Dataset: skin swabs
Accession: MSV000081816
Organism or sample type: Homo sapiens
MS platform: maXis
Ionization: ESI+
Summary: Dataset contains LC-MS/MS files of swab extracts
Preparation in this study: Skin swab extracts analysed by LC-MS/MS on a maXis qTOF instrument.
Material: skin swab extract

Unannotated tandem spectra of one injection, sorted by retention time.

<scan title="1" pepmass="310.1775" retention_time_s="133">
<mz>139.086 166.059 196.069 219.087 222.138 222.155 239.146 247.146 264.018 265.185 273.121 282.027 282.193 292.134 308.121 308.152</mz>
<rel_int>23 40 57 47 46 53 51 50 46 48 31 35 100 33 35 40</rel_int>
</scan>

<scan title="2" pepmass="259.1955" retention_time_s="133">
<mz>86.096 111.070 132.104 143.115 146.049 149.061 156.138 157.140 189.097 189.140 195.119 197.124 203.184 216.152 225.113 225.179 239.112 241.108 243.138 257.106 259.197</mz>
<rel_int>3 8 7 9 6 6 100 5 3 7 5 7 4 7 4 8 4 5 4 7 33</rel_int>
</scan>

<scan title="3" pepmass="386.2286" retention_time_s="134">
<mz>86.097 130.090 138.067 145.098 158.116 173.134 174.075 177.110 179.101 192.981 196.054 200.099 202.048 216.128 219.118 221.137 223.072 225.164 227.026 240.136 240.183 250.169 272.113 283.134 294.117 298.152 299.191 307.177 310.155 333.117 333.180 341.181 342.179 365.192 375.189 384.210</mz>
<rel_int>40 60 45 53 50 38 60 39 44 43 60 42 57 39 57 49 50 54 44 60 40 84 47 39 43 51 42 57 46 41 44 100 43 45 41 82</rel_int>
</scan>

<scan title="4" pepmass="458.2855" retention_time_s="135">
<mz>87.041 114.083 116.065 120.078 132.102 156.082 173.060 176.066 176.128 179.093 198.044 209.096 211.143 216.095 225.111 229.098 240.140 259.116 264.179 297.195 326.149 336.134 339.158 343.150 346.152 360.116 367.724 372.189 373.143 395.186 402.463 412.206 440.210 441.214 456.238 456.662</mz>
<rel_int>67 60 65 62 52 66 59 59 96 58 59 64 74 53 72 82 62 50 72 62 50 69 65 50 67 55 69 62 54 56 100 61 56 61 98 85</rel_int>
</scan>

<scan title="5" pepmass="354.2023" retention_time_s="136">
<mz>87.094 116.070 125.091 160.095 182.079 183.119 203.120 204.122 204.156 205.049 205.131 207.113 226.125 248.145 269.111 280.077 290.174 296.199 308.170 308.212 309.129 311.127 316.115 326.193 326.211 335.109 336.113 336.208 338.774 339.094 339.133 348.215 352.191</mz>
<rel_int>29 37 32 46 21 20 46 100 26 18 42 35 22 75 27 28 32 19 26 20 22 19 26 20 29 16 16 27 9 15 29 29 80</rel_int>
</scan>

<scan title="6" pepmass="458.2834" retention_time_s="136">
<mz>84.079 96.041 127.084 150.125 154.058 155.080 191.059 220.154 225.117 233.144 237.108 239.109 243.130 264.182 282.175 286.141 308.205 333.152 338.181 354.227 367.165 375.205 377.153 394.261 397.011 397.254 398.183 408.130 412.222 413.248 440.179 442.237 451.732 455.252 456.225 456.722</mz>
<rel_int>21 22 24 22 32 23 36 100 19 24 18 28 18 71 29 22 23 23 37 25 26 20 21 19 20 19 23 25 20 23 20 19 28 32 25 24</rel_int>
</scan>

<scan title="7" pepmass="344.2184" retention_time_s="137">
<mz>89.061 133.086 177.111 327.202 328.205</mz>
<rel_int>4 13 10 100 15</rel_int>
</scan>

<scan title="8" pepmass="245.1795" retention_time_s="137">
<mz>86.096 132.064 132.100 133.104 153.094 185.043 198.132 200.787 211.131 226.127 227.157 228.180</mz>
<rel_int>100 4 16 3 5 3 17 3 3 4 5 5</rel_int>
</scan>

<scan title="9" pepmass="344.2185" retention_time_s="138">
<mz>89.059 133.085 177.111 327.202 328.205</mz>
<rel_int>7 10 6 100 16</rel_int>
</scan>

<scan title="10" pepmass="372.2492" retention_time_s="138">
<mz>89.060 133.087 151.094 171.090 177.113 210.150 239.152 243.144 253.168 283.181 327.201 328.205 329.208 354.204 370.140</mz>
<rel_int>5 20 4 4 4 4 4 4 4 4 100 23 4 10 4</rel_int>
</scan>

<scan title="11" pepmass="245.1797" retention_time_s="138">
<mz>86.096 87.100 101.110 121.101 129.065 132.100 198.121 199.176 201.181 211.132 229.108 229.173 231.093 243.113</mz>
<rel_int>100 10 12 7 7 12 18 7 4 9 7 4 6 5</rel_int>
</scan>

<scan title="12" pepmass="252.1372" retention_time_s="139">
<mz>111.046 161.112 173.060 173.079 173.196 189.133 192.106 199.104 206.140 206.162 207.143 217.070 217.108 218.115 219.886 235.122 236.120</mz>
<rel_int>9 8 6 44 4 8 6 7 8 10 9 6 100 10 9 37 6</rel_int>
</scan>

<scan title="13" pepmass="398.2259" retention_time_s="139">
<mz>143.102 168.102 176.121 192.107 202.138 204.128 204.209 209.093 215.134 239.153 248.149 249.147 252.115 292.170 312.174 325.204 352.181 354.216 355.164 355.206 356.215 364.188 370.248 380.223</mz>
<rel_int>25 29 5 37 26 73 32 27 41 37 100 17 11 29 13 19 20 33 17 33 9 15 35 16</rel_int>
</scan>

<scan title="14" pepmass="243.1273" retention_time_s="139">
<mz>86.096 128.093 129.067 132.103 197.129 198.130 225.124 239.159</mz>
<rel_int>8 4 21 31 100 8 24 3</rel_int>
</scan>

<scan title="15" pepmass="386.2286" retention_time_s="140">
<mz>121.037 130.083 133.084 163.083 173.122 174.113 205.095 208.005 215.138 218.140 219.178 228.146 240.222 242.188 243.071 243.116 268.143 305.130 324.175 330.224 341.187 342.187 343.183 349.128 350.221 351.107 369.237 370.131 371.271 380.059 384.220</mz>
<rel_int>23 31 22 30 30 100 27 38 35 30 5 23 14 24 26 37 15 21 20 38 54 17 27 35 49 23 19 19 24 13 79</rel_int>
</scan>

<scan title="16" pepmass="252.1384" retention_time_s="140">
<mz>101.050 111.045 120.080 121.040 156.083 173.082 177.169 193.982 199.095 206.138 211.092 217.105 218.112 219.110 235.123 236.115 237.131</mz>
<rel_int>13 22 10 16 13 45 8 12 13 10 13 100 23 10 51 14 13</rel_int>
</scan>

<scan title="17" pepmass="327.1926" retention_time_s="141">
<mz>87.054 89.059 113.058 117.091 130.087 133.086 134.089 136.089 141.081 158.136 177.111 178.119 179.116 181.063 183.147 185.134 195.128 201.122 211.109 211.145 213.074 215.138 222.155 229.155 239.148 240.159 263.146 265.177 267.178 268.267 281.163 283.171 284.181 285.283 321.097 325.140</mz>
<rel_int>4 44 4 5 6 100 16 6 6 4 61 6 7 5 5 4 9 6 5 9 4 6 6 5 10 5 4 5 4 4 5 16 5 6 5 7</rel_int>
</scan>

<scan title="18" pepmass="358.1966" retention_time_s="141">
<mz>89.062 90.063 103.039 131.072 133.087 147.064 151.096 181.063 191.089 235.119 253.123 265.092 295.176 296.184 313.194 322.194 323.168 327.201 339.203 341.181 342.181 343.185</mz>
<rel_int>4 3 21 5 14 7 3 3 3 8 3 4 4 5 4 3 5 4 4 100 13 7</rel_int>
</scan>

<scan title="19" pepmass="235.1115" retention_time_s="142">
<mz>129.053 155.074 173.083 195.066 217.107 218.110 219.895</mz>
<rel_int>21 13 18 8 100 6 4</rel_int>
</scan>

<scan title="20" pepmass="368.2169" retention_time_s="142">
<mz>102.057 113.072 114.067 136.078 139.051 151.054 174.113 175.121 182.086 185.129 207.104 218.142 233.116 248.148 250.116 251.177 262.167 279.061 296.141 305.161 306.190 313.166 315.172 317.161 323.153 325.204 326.227 349.203 350.133 350.229 351.185 354.213 358.679 364.706 366.213 368.222</mz>
<rel_int>27 18 19 18 37 22 22 20 31 84 25 100 22 19 22 17 87 17 27 44 32 17 17 39 20 25 32 20 28 18 32 69 34 47 26 65</rel_int>
</scan>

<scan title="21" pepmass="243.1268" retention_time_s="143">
<mz>84.044 86.091 113.071 132.105 133.109 141.064 155.077 185.086 197.130 198.131 225.123 226.124</mz>
<rel_int>11 13 6 32 12 6 11 8 100 25 10 5</rel_int>
</scan>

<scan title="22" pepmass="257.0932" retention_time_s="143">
<mz>126.054 156.076 173.076 221.079 223.101 232.143 239.154 243.135</mz>
<rel_int>76 63 100 81 63 79 88 58</rel_int>
</scan>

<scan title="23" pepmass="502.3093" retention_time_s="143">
<mz>95.083 105.069 109.062 114.083 132.104 141.091 143.069 157.097 168.083 175.115 183.113 197.129 199.146 205.123 211.126 219.092 220.156 223.142 228.139 242.188 243.133 247.133 253.094 297.122 315.076 333.218 365.143 371.749 396.261 460.497 468.245 487.251 497.089 497.295 500.398 500.695</mz>
<rel_int>59 56 52 60 61 63 49 63 63 100 55 66 57 68 49 51 52 54 59 57 84 52 63 49 60 59 61 56 57 76 57 54 67 57 53 49</rel_int>
</scan>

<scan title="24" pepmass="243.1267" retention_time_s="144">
<mz>84.044 86.097 132.102 133.099 197.129 198.134 225.125 226.131 234.126</mz>
<rel_int>12 13 57 4 100 3 7 5 3</rel_int>
</scan>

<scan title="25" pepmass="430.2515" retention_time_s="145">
<mz>103.038 120.076 129.101 130.090 174.113 177.112 178.101 190.068 191.091 198.124 207.116 214.110 218.039 218.137 219.135 228.126 233.003 233.148 237.965 242.159 243.128 263.092 273.147 303.203 306.198 307.691 314.202 351.201 363.239 385.207 386.215 394.248 412.211 412.254 413.255 428.353</mz>
<rel_int>50 16 30 15 50 25 17 16 24 17 17 17 20 41 20 23 17 15 18 21 19 15 15 15 18 21 20 38 21 100 35 21 33 75 36 18</rel_int>
</scan>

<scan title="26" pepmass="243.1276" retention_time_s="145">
<mz>84.044 86.095 113.069 130.062 132.102 133.103 141.065 142.086 152.106 196.142 197.128 198.109 198.129 225.123 226.136</mz>
<rel_int>9 18 3 3 49 4 5 4 4 3 100 3 11 7 5</rel_int>
</scan>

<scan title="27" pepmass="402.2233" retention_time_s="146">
<mz>89.060 101.060 103.040 115.085 120.084 121.081 130.061 131.071 133.086 147.055 163.097 166.083 173.128 177.110 189.127 219.123 240.042 251.144 255.166 271.144 323.095 349.164 354.154 367.183 371.257 372.229 384.227 385.209 386.146 386.216 387.203 387.232 400.171 400.219 400.314 402.228</mz>
<rel_int>5 5 9 4 4 5 5 8 18 4 5 4 4 15 4 4 5 9 4 5 4 4 4 9 5 6 4 100 4 19 4 5 4 6 5 31</rel_int>
</scan>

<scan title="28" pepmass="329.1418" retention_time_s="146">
<mz>103.035 118.068 118.082 120.079 132.105 136.076 137.078 143.114 159.071 166.079 169.133 172.133 183.111 183.151 193.127 197.131 198.136 211.103 211.143 215.067 228.036 230.979 243.139 245.987 255.994 283.144 285.114 291.160 292.194 303.142 312.139 313.134</mz>
<rel_int>11 12 17 16 7 100 12 12 25 17 25 16 27 11 13 55 8 12 11 19 10 11 12 11 9 10 14 8 13 11 13 12</rel_int>
</scan>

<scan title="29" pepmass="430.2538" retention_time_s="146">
<mz>111.076 118.047 130.054 131.067 133.086 152.044 159.091 171.106 177.110 181.083 197.140 202.997 218.138 219.133 227.122 228.123 243.129 260.161 306.194 330.148 335.210 339.201 350.223 351.222 366.220 371.228 379.049 381.140 384.222 385.218 394.240 412.253 413.254 415.219 415.241 428.128</mz>
<rel_int>16 17 19 23 19 34 20 28 35 19 21 27 43 16 20 34 31 19 31 24 24 23 23 16 33 42 19 16 20 26 32 100 32 34 31 18</rel_int>
</scan>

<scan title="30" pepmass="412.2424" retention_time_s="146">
<mz>87.044 89.062 127.069 136.079 165.083 167.154 171.119 174.066 174.114 175.117 180.079 204.121 218.101 218.137 225.050 228.117 262.123 262.164 263.131 263.168 271.205 279.091 289.113 299.084 306.190 308.191 350.217 359.190 367.282 368.238 368.713 370.252 380.238 394.211 398.246 410.192</mz>
<rel_int>18 13 17 13 13 15 14 14 13 25 15 14 14 44 11 14 12 100 15 20 13 13 12 17 33 15 28 11 11 24 13 18 16 12 30 13</rel_int>
</scan>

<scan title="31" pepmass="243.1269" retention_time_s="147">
<mz>91.068 132.082 132.103 143.105 149.024 197.130 198.136 221.161 225.119 226.051</mz>
<rel_int>16 20 100 14 21 93 14 20 16 13</rel_int>
</scan>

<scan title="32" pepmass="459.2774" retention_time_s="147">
<mz>87.099 120.077 147.078 160.095 161.102 174.126 176.126 183.074 204.122 211.144 219.143 220.155 228.124 241.240 243.133 247.133 248.150 249.151 264.176 292.175 308.223 327.243 336.201 337.201 350.208 380.225 397.226 412.252 414.268 424.255 425.261 442.266 443.269 445.263 456.950 457.275</mz>
<rel_int>6 7 9 10 4 4 5 5 10 4 6 4 5 4 5 11 20 11 10 16 4 5 9 5 4 8 4 17 17 10 8 100 16 10 5 5</rel_int>
</scan>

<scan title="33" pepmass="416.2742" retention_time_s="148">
<mz>89.059 133.086 177.110 327.200 371.228 372.231 373.226 398.234 399.249</mz>
<rel_int>4 14 8 4 100 15 4 4 3</rel_int>
</scan>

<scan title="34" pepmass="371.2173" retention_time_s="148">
<mz>86.092 89.060 90.060 91.075 129.053 131.072 133.085 133.119 134.087 152.067 167.079 177.079 177.111 221.140 265.164 283.175 286.132 327.197 328.199</mz>
<rel_int>4 55 4 4 4 7 93 5 12 4 4 4 100 19 18 21 4 15 6</rel_int>
</scan>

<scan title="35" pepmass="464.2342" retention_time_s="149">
<mz>90.053 120.082 133.085 137.052 141.105 146.101 169.071 177.113 189.110 202.080 207.120 213.127 214.131 253.143 254.121 267.167 273.136 274.121 281.139 288.181 303.166 326.142 339.203 350.192 369.239 377.652 384.716 395.951 424.155 445.263 446.256 447.237 447.909 459.994 462.286 462.341</mz>
<rel_int>7 12 8 8 8 7 6 9 7 8 10 6 7 9 7 10 8 9 6 7 6 7 6 10 9 9 6 6 9 100 16 8 8 8 20 7</rel_int>
</scan>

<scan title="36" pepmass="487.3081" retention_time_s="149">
<mz>86.095 128.079 160.091 180.082 190.108 199.111 201.060 204.118 213.166 220.118 227.058 229.124 248.151 249.157 256.145 292.177 294.107 308.210 316.126 329.100 335.181 336.208 344.707 356.128 374.854 388.206 391.157 415.275 434.083 442.265 443.281 449.210 469.722 472.274 477.746 485.740</mz>
<rel_int>12 8 10 8 11 8 9 12 10 11 8 10 46 8 13 16 9 9 10 10 9 26 19 10 11 8 10 8 8 100 27 8 13 13 9 21</rel_int>
</scan>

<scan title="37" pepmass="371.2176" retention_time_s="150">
<mz>87.046 89.060 90.064 133.085 134.088 160.092 161.982 167.104 171.115 177.112 178.116 189.126 193.013 193.106 195.127 203.133 221.139 222.136 238.143 239.148 258.134 263.153 265.161 265.181 283.176 284.175 309.186 318.124 326.168 327.160 327.206 327.244 355.169 358.222 369.169 369.232</mz>
<rel_int>4 52 3 99 12 4 5 4 5 100 17 4 4 4 5 4 19 5 4 4 3 4 4 5 19 4 5 4 7 3 18 3 9 6 4 5</rel_int>
</scan>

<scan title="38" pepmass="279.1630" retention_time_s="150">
<mz>103.050 109.066 117.092 120.081 121.084 132.101 165.111 198.122 214.051 215.127 216.102 217.060 218.014 218.123 229.999 233.165 235.135 260.097 261.018 261.082 261.099 263.132</mz>
<rel_int>12 7 6 100 13 14 5 5 7 4 5 4 5 5 5 21 5 5 6 5 7 4</rel_int>
</scan>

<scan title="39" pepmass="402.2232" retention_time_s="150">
<mz>89.062 103.038 131.071 133.086 147.063 177.113 189.126 191.093 235.121 250.112 279.147 312.138 367.194 385.207 386.214 389.865 399.831</mz>
<rel_int>5 25 4 9 6 9 4 6 4 4 3 3 7 100 20 3 3</rel_int>
</scan>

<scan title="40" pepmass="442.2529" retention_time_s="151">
<mz>114.095 124.041 154.099 161.099 182.077 182.097 187.120 204.121 210.121 215.108 220.151 227.112 229.132 248.149 249.161 250.160 250.824 253.126 263.102 264.176 292.121 292.175 292.208 293.190 308.209 326.124 336.205 380.234 382.205 404.219 408.222 414.271 423.220 424.260 425.248 439.504</mz>
<rel_int>7 9 6 11 7 8 6 36 6 7 14 6 5 100 12 7 6 6 6 17 7 46 7 13 9 5 44 12 7 6 8 16 7 10 5 7</rel_int>
</scan>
